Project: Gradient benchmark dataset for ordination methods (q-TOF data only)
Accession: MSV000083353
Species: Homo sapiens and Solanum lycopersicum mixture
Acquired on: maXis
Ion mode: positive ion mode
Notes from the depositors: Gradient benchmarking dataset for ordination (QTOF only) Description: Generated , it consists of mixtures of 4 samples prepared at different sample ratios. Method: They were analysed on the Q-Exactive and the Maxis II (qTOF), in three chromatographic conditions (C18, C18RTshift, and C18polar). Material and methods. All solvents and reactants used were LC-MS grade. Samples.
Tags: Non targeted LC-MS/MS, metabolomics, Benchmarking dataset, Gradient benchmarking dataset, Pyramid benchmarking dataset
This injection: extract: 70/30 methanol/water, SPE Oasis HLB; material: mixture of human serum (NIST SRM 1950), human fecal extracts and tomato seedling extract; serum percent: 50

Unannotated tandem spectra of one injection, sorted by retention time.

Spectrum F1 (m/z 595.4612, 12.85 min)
119.084=75
147.125=56
175.134=53
195.124=42
261.217=57
282.277=50
283.263=70
287.237=47
296.265=43
309.324=148
310.309=1000
311.316=268
312.327=72
327.335=204
335.222=57
338.341=72
340.350=77
341.353=44

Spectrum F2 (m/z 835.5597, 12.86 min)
135.115=102
145.096=58
149.132=66
173.138=89
184.074=628
185.075=71
185.130=59
189.161=53
243.214=54
259.199=83
261.219=183
333.243=59
335.257=1000
336.257=270
337.273=121
575.499=156
595.470=86
614.478=68

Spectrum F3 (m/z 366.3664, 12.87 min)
88.067=36
102.092=56
123.031=36
136.124=37
284.249=38
284.293=1000
285.266=54
285.297=239
366.371=137

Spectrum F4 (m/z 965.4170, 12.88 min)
335.173=30
519.297=89
520.303=36
797.389=40
797.518=1000
798.445=33
798.520=472
799.526=134
800.511=31

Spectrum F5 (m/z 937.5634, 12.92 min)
97.030=104
111.074=94
336.264=132
659.357=514
660.316=128
660.373=140
681.341=267
682.344=106
776.554=102
797.522=1000
798.528=460
799.462=164

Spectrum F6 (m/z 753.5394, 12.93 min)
121.100=71
135.115=101
149.130=76
163.117=66
173.129=81
184.072=112
239.238=93
240.237=72
243.209=157
257.246=77
261.222=189
262.224=93
313.274=1000
314.279=328
335.257=477
336.265=164
573.487=113
627.474=97

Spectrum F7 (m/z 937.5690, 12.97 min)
313.274=75
335.258=83
347.094=96
659.362=729
660.366=196
681.343=1000
682.350=394
683.360=73
775.535=186
776.544=110

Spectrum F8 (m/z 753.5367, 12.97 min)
119.085=44
123.116=48
135.116=52
149.132=49
159.114=49
173.134=49
239.237=97
243.212=82
257.245=62
261.221=400
262.221=77
313.273=1000
314.276=210
335.258=586
336.262=131
387.250=45
573.485=112
574.493=57

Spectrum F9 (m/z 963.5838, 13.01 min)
91.039=267
205.156=172
335.255=176
338.283=276
683.364=1000
684.370=596
797.517=191
801.529=167
801.570=202
802.555=200

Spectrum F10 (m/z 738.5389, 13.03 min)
93.068=49
95.083=40
115.036=38
184.074=104
189.108=46
193.084=47
216.186=46
306.262=38
335.263=76
425.243=42
484.316=45
609.448=38
625.444=101
626.441=72
736.406=51
738.548=1000

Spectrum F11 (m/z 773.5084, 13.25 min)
97.028=95
135.118=62
137.056=54
184.073=1000
227.185=53
231.174=59
249.184=58
277.175=143
335.256=51
493.273=65
495.290=145
496.296=75
519.292=79
613.416=50
613.454=156
770.471=57
771.502=52
773.517=780

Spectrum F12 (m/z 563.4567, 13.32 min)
95.082=107
107.085=100
109.099=130
121.099=183
123.117=90
133.100=94
135.116=143
145.097=90
149.131=192
159.117=145
205.194=126
215.178=476
216.183=97
233.189=399
234.191=97
307.225=559
313.272=1000
314.278=155

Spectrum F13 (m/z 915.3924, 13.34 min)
491.260=79
492.265=44
497.313=32
747.503=1000
748.506=420
749.516=176
773.524=40
774.513=54

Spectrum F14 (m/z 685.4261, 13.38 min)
157.071=44
177.090=57
177.130=42
184.052=47
242.198=51
316.239=44
325.142=40
370.125=41
497.279=53
575.500=188
683.433=52
685.436=1000

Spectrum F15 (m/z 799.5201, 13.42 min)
184.072=527
185.172=181
284.811=201
335.247=196
337.272=207
437.190=168
519.242=238
519.292=711
520.291=588
521.309=1000
522.305=419
525.337=152

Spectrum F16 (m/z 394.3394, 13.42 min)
134.095=183
163.035=29
207.098=28
322.250=84
323.253=43
379.309=30
394.345=1000

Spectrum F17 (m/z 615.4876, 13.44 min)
109.101=542
119.085=459
121.100=567
123.115=422
135.117=478
147.115=569
163.145=331
173.132=348
175.147=333
177.162=339
189.163=391
219.207=345
259.206=428
261.220=870
335.257=961
337.271=1000
597.476=415
598.487=332

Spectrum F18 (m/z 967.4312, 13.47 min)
519.295=125
799.534=1000
800.411=60
800.536=404
801.537=196
801.610=32

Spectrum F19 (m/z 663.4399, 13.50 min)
123.042=59
179.109=36
193.083=84
195.100=37
307.106=43
383.140=122
384.152=60
439.205=395
440.209=92
441.213=38
495.266=1000
496.273=343
551.331=498
552.330=247
553.337=70
607.393=277
608.395=76
661.513=46

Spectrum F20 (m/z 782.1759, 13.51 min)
184.073=1000
185.079=41
357.063=33

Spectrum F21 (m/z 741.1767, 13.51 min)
149.043=88
167.055=325
184.072=216
225.043=305
239.095=509
240.096=133
281.050=161
299.060=1000
300.060=218
301.060=120
341.022=112
344.978=149
355.071=162
359.032=536
360.030=181
361.023=92
415.032=165
416.033=136

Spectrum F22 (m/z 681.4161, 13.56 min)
425.156=134
479.231=111
481.216=406
495.267=255
513.240=1000
514.242=293
535.302=161
537.276=438
538.278=141
551.298=109
569.302=961
570.301=203
591.359=184
592.370=120
593.339=288
625.365=604
626.359=179
647.417=177

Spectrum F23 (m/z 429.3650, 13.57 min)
137.094=102
149.095=150
163.111=183
165.090=1000
166.090=94
177.088=178
177.126=46
187.108=57
189.126=54
191.105=219
192.107=43
201.127=72
203.107=49
205.121=276
215.146=40
219.138=81
303.227=42
429.370=66

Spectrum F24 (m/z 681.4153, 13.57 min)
425.151=157
439.197=176
457.175=162
479.231=148
481.214=525
482.221=199
495.267=169
513.238=1000
514.244=326
535.296=311
537.276=585
538.283=155
569.306=833
570.305=278
591.355=233
593.334=199
625.365=433
626.364=159

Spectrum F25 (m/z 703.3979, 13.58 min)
184.073=93
228.147=154
347.254=58
441.221=51
483.229=134
497.284=155
575.494=54
631.326=68
645.375=200
646.375=133
647.343=76
648.363=45
671.385=1000
672.382=313
673.395=114
685.402=78
689.400=120
701.429=54

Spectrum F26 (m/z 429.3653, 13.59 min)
135.079=52
137.096=55
139.073=32
149.094=168
163.111=192
165.090=1000
166.092=129
175.111=90
177.089=245
179.104=31
187.109=58
191.106=213
201.125=68
203.105=41
205.122=202
219.137=107
233.153=69
247.167=35

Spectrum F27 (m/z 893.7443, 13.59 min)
163.111=109
165.091=358
205.118=58
429.373=1000
430.376=253
431.381=46

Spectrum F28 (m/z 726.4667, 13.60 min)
134.974=96
197.077=74
439.125=61
495.266=131
513.234=89
537.265=78
552.322=129
569.298=94
570.301=81
607.374=76
625.360=147
626.353=101
647.424=188
664.463=78
681.429=71
685.432=1000
686.441=613
687.447=124

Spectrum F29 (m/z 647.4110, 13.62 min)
100.048=180
107.088=242
133.099=165
145.102=163
149.132=206
159.110=155
167.064=148
201.165=321
234.075=149
255.120=172
345.150=185
423.172=630
479.231=1000
480.247=463
535.298=872
536.295=155
591.358=732
592.366=204

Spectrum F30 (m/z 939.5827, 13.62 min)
497.307=231
659.358=1000
660.365=220
661.337=217
683.362=644

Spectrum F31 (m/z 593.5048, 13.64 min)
109.098=124
133.104=89
137.131=75
151.146=57
163.150=71
175.146=81
177.162=82
239.234=59
257.251=67
263.237=264
283.268=52
309.330=59
310.307=143
313.273=1000
314.275=229
337.272=627
338.280=108
575.497=225

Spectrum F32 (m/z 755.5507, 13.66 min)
81.062=38
97.064=50
97.101=47
123.118=44
135.116=70
163.146=51
184.073=304
239.240=64
264.245=44
293.248=51
313.272=1000
314.275=326
337.272=559
338.280=230
575.502=240
576.425=41
576.514=72
629.479=40

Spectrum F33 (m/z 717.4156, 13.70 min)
402.289=119
416.298=84
481.240=96
497.283=169
498.275=88
514.249=99
613.343=81
655.380=78
669.405=666
670.419=393
671.418=99
687.427=125
688.418=97
689.423=79
702.399=1000
703.357=70
703.399=351
717.420=180

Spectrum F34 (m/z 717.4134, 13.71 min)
137.059=56
228.148=102
402.287=187
416.307=96
481.245=68
497.278=280
498.284=59
647.421=53
655.397=59
660.356=54
669.404=898
670.406=637
671.409=199
687.412=131
688.422=70
702.404=1000
703.405=550
704.408=118

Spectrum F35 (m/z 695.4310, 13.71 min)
190.902=71
403.204=75
423.178=108
424.177=71
453.183=87
479.234=507
480.235=186
509.242=145
535.245=93
535.296=1000
536.299=442
565.305=63
591.360=765
592.364=372
593.364=104
647.424=571
648.422=246
649.428=63

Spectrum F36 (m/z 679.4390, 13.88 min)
437.185=225
439.206=114
493.251=628
494.249=148
495.262=356
496.266=116
537.290=99
549.311=1000
550.318=449
551.323=253
552.333=124
605.376=754
606.384=261
607.389=190
608.390=147
661.433=560
662.446=242
663.443=132

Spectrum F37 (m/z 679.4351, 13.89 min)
381.123=65
437.190=176
438.188=80
439.204=103
493.251=438
494.257=114
495.263=209
496.277=64
511.258=81
549.311=1000
550.315=331
551.323=156
552.330=85
605.373=737
606.380=312
607.394=96
661.439=508
662.438=198

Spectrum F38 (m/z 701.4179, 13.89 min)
575.520=5
671.387=6
672.395=6
701.428=1000

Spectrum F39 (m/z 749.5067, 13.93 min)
123.038=392
137.061=330
184.077=476
195.052=289
203.050=322
237.208=286
249.150=286
277.180=454
277.220=282
493.279=1000
494.283=498
497.315=429
634.440=322
709.369=363
710.392=352

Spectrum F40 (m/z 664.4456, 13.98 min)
123.046=37
209.076=42
383.136=149
439.109=35
439.204=427
440.210=85
495.265=1000
496.269=385
497.277=63
498.273=38
551.213=31
551.327=528
552.328=190
553.322=50
607.386=208
608.394=103

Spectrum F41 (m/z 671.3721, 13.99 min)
221.110=11
223.094=8
285.004=9
499.239=8
671.382=1000

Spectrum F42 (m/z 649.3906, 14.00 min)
175.109=135
307.111=158
331.109=351
332.118=102
363.170=528
364.173=106
387.172=812
388.183=170
481.213=331
482.209=124
495.268=265
537.279=1000
538.276=322
551.330=104
593.336=504
594.344=337
647.428=184
649.398=341

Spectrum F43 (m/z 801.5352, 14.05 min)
97.026=55
163.145=39
181.173=41
184.071=68
194.152=37
263.237=38
313.276=33
335.257=45
337.274=99
338.284=38
441.218=37
519.294=53
521.310=1000
522.247=44
522.312=230

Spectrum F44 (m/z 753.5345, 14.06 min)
95.084=95
135.110=96
149.131=118
163.148=90
239.237=101
257.246=92
259.204=89
261.220=513
262.220=81
303.230=84
313.276=1000
314.277=182
317.249=161
335.254=447
336.254=102
573.479=93
643.451=84
647.422=123

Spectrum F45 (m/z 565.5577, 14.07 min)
281.294=116
282.279=1000
283.282=174
299.304=167
300.310=35
309.326=144
310.310=848
311.314=215
327.338=128
328.338=34

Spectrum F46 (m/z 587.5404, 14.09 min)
123.045=32
176.027=28
195.096=29
261.222=49
331.953=56
335.263=63
371.965=30
393.972=44
455.979=48
475.999=84
558.013=321
559.015=80
585.468=39
587.544=1000

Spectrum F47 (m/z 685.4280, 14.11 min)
169.030=85
179.145=90
193.079=37
195.069=50
255.131=40
303.273=49
313.263=46
331.223=47
331.266=112
332.269=66
394.195=38
405.306=47
575.509=65
576.517=48
683.543=122
685.434=1000

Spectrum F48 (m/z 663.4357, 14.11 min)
383.140=110
439.202=380
440.203=144
495.264=1000
496.267=349
497.276=41
551.331=479
552.331=202
553.336=32
607.392=218
608.394=106

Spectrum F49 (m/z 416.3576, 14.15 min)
95.083=38
119.082=114
135.080=68
137.132=43
150.071=89
151.075=1000
152.082=57
177.090=58
191.107=245
205.089=63
205.127=43
291.068=40

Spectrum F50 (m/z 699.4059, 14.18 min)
191.065=39
511.258=40
592.350=35
671.387=52
699.414=1000

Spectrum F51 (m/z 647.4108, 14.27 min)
109.099=68
367.112=53
387.180=54
423.168=106
425.155=58
479.235=399
481.211=70
535.297=1000
536.262=56
536.300=235
537.284=162
591.359=682
592.364=257
593.351=79
594.356=53
645.500=77

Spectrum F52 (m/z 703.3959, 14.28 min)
123.038=43
184.075=40
277.059=51
293.094=60
465.239=35
483.230=112
484.234=59
575.507=49
605.363=42
631.330=72
645.369=171
646.389=64
671.384=1000
672.383=555
673.397=113
685.399=132
701.434=272
703.406=312

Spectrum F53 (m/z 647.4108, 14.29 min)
347.140=32
367.114=31
423.172=109
424.169=32
479.235=436
480.241=131
535.297=1000
536.300=288
537.306=46
591.358=846
592.363=309
593.367=93

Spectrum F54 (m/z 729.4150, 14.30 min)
131.092=32
195.131=31
479.226=29
480.234=27
535.299=60
536.306=33
591.360=119
592.362=89
647.418=344
648.426=248
649.430=122
663.418=34
683.419=106
684.417=32
685.440=214
686.443=159
687.433=33
729.423=1000

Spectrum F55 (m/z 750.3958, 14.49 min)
197.085=35
213.071=36
237.107=33
277.184=37
619.477=67
620.480=36
693.338=46
709.299=109
709.380=1000
710.260=43
710.384=489
711.313=55
711.386=427
712.377=106
713.364=41
732.457=39
750.395=46

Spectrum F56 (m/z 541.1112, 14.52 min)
123.035=321
147.065=237
167.035=161
189.012=243
237.112=197
240.062=151
256.266=1000
274.268=182
282.277=312
283.265=371
284.266=275
284.294=696
299.062=176
300.068=205
311.295=677
312.298=184

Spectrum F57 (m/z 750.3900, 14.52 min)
619.468=35
694.350=32
709.379=1000
710.383=548
711.380=416
712.388=160

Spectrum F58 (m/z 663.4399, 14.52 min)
211.094=35
363.171=38
383.138=122
439.204=305
440.203=101
495.265=1000
496.265=251
497.265=70
551.326=409
552.332=179
607.388=178
608.389=58

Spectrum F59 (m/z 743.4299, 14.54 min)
459.258=246
475.295=307
625.385=342
630.474=278
647.425=393
683.413=559
702.401=610
703.398=259
741.464=1000
741.516=358

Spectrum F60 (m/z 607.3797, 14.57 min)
109.104=74
147.117=62
195.095=60
327.077=54
328.081=73
363.158=52
383.148=151
384.157=60
439.199=534
440.211=201
495.263=1000
496.271=304
497.270=67
551.325=181
552.333=115

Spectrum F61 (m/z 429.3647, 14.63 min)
137.096=56
149.096=64
163.111=98
164.082=89
165.090=1000
166.096=92
175.109=45
177.090=140
177.128=33
187.111=38
191.106=128
201.125=34
203.105=34
205.122=119
219.135=93
233.154=43

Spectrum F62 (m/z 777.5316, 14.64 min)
209.118=192
219.006=176
267.123=201
293.172=187
337.273=178
497.306=1000
498.309=521
521.307=485
522.307=305

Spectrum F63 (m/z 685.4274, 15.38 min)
197.079=17
223.061=17
255.121=19
331.234=22
365.165=18
685.436=1000

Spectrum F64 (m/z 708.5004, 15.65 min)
383.131=35
384.140=31
439.207=145
495.264=748
496.266=220
497.272=56
551.217=34
551.325=1000
552.327=325
553.333=84
607.289=42
607.387=722
608.391=348
609.395=71
663.452=359
664.464=225
665.457=42

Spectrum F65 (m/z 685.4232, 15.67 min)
685.434=1000

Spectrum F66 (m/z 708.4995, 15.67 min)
383.143=33
439.200=217
440.204=52
495.198=48
495.264=1000
496.272=265
497.265=74
551.326=940
552.333=404
553.336=103
607.389=940
608.393=354
609.401=76
663.453=561
664.458=180
665.457=31

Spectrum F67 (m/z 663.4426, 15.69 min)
383.139=94
384.149=35
439.202=425
440.204=110
495.198=46
495.264=1000
496.268=293
497.273=58
551.328=674
552.329=230
553.338=48
607.390=267
608.390=81

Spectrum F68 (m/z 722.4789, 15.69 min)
439.211=57
495.268=239
496.268=67
551.328=260
552.332=110
553.322=36
607.393=176
608.397=82
663.448=77
664.462=35
685.352=53
685.434=1000

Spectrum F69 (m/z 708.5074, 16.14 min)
383.145=58
439.202=192
440.201=68
495.261=957
496.270=309
497.245=35
497.284=45
551.212=33
551.241=49
551.326=1000
552.330=274
553.346=99
607.389=693
608.396=277
609.392=68
663.447=350
664.453=123
665.453=51

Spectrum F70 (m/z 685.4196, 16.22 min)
237.119=753
253.140=1000
283.125=844

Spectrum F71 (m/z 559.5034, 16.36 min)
181.086=828
197.074=1000
209.081=778
251.131=959
273.117=828

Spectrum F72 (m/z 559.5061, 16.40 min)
165.053=1000
183.064=662
207.071=592
255.053=754
281.134=738

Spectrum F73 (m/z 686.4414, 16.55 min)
123.043=37
189.016=28
193.082=44
209.081=37
211.097=32
686.438=1000

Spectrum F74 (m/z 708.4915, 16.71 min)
134.973=49
439.203=281
495.262=687
496.272=412
551.276=86
551.331=962
552.328=284
553.330=59
575.502=69
597.496=73
607.319=61
607.390=1000
608.394=262
663.452=417
664.460=185

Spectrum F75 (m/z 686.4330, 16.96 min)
349.154=30
686.441=1000
